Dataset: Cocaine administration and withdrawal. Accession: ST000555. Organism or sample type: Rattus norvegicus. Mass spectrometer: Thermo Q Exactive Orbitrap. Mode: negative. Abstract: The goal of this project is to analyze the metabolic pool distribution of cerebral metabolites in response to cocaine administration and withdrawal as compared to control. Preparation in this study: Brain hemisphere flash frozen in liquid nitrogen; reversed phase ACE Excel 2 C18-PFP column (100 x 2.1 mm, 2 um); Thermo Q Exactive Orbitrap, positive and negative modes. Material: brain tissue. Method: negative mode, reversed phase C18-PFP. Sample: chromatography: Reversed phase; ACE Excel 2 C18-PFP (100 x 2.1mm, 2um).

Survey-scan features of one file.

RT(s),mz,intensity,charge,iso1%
173,512.2,7.2e3,-,-
173,843.7,6.7e3,-,-
173,873.2,6.5e3,-,-
173,535.2,6.4e3,-,-
173,676.6,6.3e3,-,-
173,282.1,6.3e3,-,-
173,658.1,6.0e3,-,-
173,840.9,2.4e4,1,52
173,509.3,2.4e4,1,35
173,328.3,2.3e4,1,34
173,622.1,1.9e4,1,65
173,858.8,1.7e4,1,86
173,634.1,1.6e4,1,29
173,894.8,1.6e4,-,-
173,474.2,1.4e4,1,34
173,519.1,1.3e4,-,-
173,335.4,1.1e4,-,-
173,849.7,9.6e3,-,-
173,662.1,8.4e3,1,32
173,457.2,8.1e3,-,-
173,862.9,7.7e3,-,-
173,331.2,7.2e3,-,-
173,893.3,6.7e3,-,-
173,761.0,6.6e3,-,-
173,503.1,6.4e3,-,-
173,316.1,5.9e3,-,-
174,302.2,3.8e4,1,21
174,319.1,2.1e4,-,-
174,894.2,1.6e4,-,-
174,517.9,1.4e4,1,24
174,578.1,1.3e4,-,-
174,694.0,1.3e4,-,-
174,171.2,1.3e4,-,-
174,915.8,1.2e4,-,-
174,912.9,1.1e4,-,-
174,906.8,1.0e4,-,-
174,456.1,9.7e3,-,-
174,831.8,9.7e3,-,-
174,540.3,9.6e3,1,41
174,749.7,9.3e3,-,-
174,638.9,9.2e3,-,-
174,805.5,8.5e3,-,-
174,178.2,7.7e3,-,-
174,554.2,7.0e3,1,32
174,954.7,6.9e3,1,68
174,455.3,6.6e3,-,-
174,458.2,6.0e3,-,-
174,935.4,5.9e3,-,-
174,294.1,5.7e3,-,-
174,438.2,3.2e4,-,-
174,738.1,2.3e4,1,44
174,581.2,2.2e4,1,42
174,439.2,1.7e4,1,26
174,583.2,1.6e4,1,33
174,560.4,1.3e4,-,-
174,982.1,1.3e4,-,-
174,781.8,1.3e4,1,72
174,802.0,1.1e4,-,-
174,258.2,9.7e3,-,-
174,443.2,8.4e3,-,-
174,320.2,8.3e3,-,-
174,428.3,8.1e3,-,-
174,804.0,7.8e3,-,-
174,427.3,7.8e3,-,-
174,343.3,6.8e3,-,-
174,479.1,6.7e3,-,-
174,779.5,6.5e3,-,-
174,662.8,6.2e3,-,-
174,942.0,6.0e3,-,-
174,801.0,5.8e3,-,-
175,558.9,1.6e4,-,-
175,799.1,9.9e3,-,-
175,748.9,8.9e3,-,-
175,750.8,8.2e3,-,-
175,957.7,7.7e3,-,-
175,834.0,7.6e3,-,-
175,930.0,6.5e3,-,-
175,213.1,5.8e3,-,-
175,717.0,5.7e3,-,-
175,731.9,2.5e4,1,40
175,783.1,2.4e4,1,52
175,922.3,1.8e4,1,93
175,967.0,1.3e4,1,34
175,909.0,9.1e3,1,79
175,734.0,8.3e3,-,-
175,699.7,7.4e3,-,-
175,900.0,3.5e4,1,42
175,270.0,3.3e4,-,-
175,338.2,1.1e4,-,-
175,990.0,7.2e3,-,-
175,628.2,7.2e3,-,-
175,756.2,7.0e3,-,-
175,988.9,6.0e3,-,-
176,660.6,1.1e4,-,-
176,272.1,1.0e4,-,-
176,718.6,6.4e3,-,-
176,585.4,6.4e3,-,-
176,460.1,6.3e3,-,-
176,397.2,5.7e3,-,-
176,795.0,1.4e4,-,-
